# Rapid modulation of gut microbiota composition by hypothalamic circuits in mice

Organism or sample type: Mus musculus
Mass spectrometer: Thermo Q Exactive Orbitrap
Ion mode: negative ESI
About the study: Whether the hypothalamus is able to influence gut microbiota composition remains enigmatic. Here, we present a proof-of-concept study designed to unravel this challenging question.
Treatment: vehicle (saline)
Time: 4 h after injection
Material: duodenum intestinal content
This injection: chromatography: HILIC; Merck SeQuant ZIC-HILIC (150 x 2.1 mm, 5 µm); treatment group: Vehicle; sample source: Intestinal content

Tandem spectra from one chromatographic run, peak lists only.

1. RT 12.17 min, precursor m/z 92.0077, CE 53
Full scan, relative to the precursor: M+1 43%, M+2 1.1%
strong (>30%): 76.586 79.080

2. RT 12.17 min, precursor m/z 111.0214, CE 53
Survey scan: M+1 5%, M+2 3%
strong (>30%): 78.959 111.021
medium (5-30%): 91.993 97.877
weak (<5%): 60.981 102.064

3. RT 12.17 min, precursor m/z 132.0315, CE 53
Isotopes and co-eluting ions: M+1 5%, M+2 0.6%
strong (>30%): 92.026 107.038
medium (5-30%): 83.046 91.994

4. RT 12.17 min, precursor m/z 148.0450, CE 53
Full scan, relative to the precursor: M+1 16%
strong (>30%): 91.993
medium (5-30%): 59.835 66.349 77.149 107.379

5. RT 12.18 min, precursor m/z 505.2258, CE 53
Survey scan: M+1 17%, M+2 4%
strong (>30%): 73.041 87.057 91.993 138.904 435.324 438.338 468.437 495.934 505.225
medium (5-30%): 145.850

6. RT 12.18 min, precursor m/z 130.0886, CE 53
strong (>30%): 61.988
medium (5-30%): 82.109 88.041 91.990 130.089

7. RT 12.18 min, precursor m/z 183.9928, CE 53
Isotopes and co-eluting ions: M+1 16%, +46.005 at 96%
strong (>30%): 68.996 69.999 113.991
medium (5-30%): 112.987

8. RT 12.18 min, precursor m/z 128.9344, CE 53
strong (>30%): 75.971 84.944 91.992 126.128

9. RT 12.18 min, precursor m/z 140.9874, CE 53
strong (>30%): 57.787 63.288 74.108 78.003 91.992 112.182 118.193

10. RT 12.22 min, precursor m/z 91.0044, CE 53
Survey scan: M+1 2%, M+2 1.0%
strong (>30%): 59.097 61.498 71.846 77.390

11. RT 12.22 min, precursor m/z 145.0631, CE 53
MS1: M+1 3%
strong (>30%): 55.903 80.192 91.990 145.064

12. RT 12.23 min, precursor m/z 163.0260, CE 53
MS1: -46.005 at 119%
strong (>30%): 62.582 63.264 75.350 91.990 119.329 123.118 153.309

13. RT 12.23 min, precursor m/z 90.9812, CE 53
strong (>30%): 52.475 73.202 81.313

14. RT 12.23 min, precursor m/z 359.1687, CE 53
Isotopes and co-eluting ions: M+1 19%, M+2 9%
strong (>30%): 52.920 73.041 131.084 144.117 148.881 177.008 201.136 267.041 279.939 359.169

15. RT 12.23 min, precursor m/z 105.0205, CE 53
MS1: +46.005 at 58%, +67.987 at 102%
strong (>30%): 59.014
medium (5-30%): 76.772 83.528 86.648 100.842

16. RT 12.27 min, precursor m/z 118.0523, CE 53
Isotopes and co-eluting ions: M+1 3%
strong (>30%): 72.009 74.025 118.053
medium (5-30%): 54.950

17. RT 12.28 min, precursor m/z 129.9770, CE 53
strong (>30%): 61.988
medium (5-30%): 88.041 91.990

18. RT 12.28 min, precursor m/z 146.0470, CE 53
strong (>30%): 59.890 81.970 92.952 102.057 146.048

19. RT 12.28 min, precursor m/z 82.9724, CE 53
strong (>30%): 57.407 57.931 78.246

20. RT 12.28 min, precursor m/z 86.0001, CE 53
strong (>30%): 83.953 86.000
medium (5-30%): 50.248 55.351

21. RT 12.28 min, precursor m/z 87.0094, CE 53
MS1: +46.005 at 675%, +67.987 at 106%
strong (>30%): 53.316 87.010

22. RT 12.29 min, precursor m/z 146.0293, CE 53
strong (>30%): 57.060 63.812 64.352 71.488 91.988 92.607 95.354 102.057 124.759

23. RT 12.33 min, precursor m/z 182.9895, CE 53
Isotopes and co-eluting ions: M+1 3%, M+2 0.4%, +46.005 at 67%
strong (>30%): 68.996
medium (5-30%): 112.987

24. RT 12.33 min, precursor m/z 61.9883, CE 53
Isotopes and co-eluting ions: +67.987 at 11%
strong (>30%): 61.988

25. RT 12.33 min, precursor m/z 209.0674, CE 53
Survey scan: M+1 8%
strong (>30%): 74.013 75.932 91.992 108.065

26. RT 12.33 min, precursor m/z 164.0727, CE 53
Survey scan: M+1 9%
strong (>30%): 50.911 55.945 72.009 91.992 147.046 164.073

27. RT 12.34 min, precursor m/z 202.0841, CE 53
strong (>30%): 54.833 59.179 60.877 71.240 88.041 110.073 117.674

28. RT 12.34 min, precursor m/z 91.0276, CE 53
strong (>30%): 50.276 52.917 57.425 69.279 75.059 75.896

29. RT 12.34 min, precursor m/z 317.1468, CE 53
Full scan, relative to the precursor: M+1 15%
strong (>30%): 65.900 88.042 91.993 101.074 119.100

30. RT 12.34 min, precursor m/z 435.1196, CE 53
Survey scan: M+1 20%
strong (>30%): 91.990
medium (5-30%): 55.904 65.073 73.086 74.944 77.102 137.862 227.256
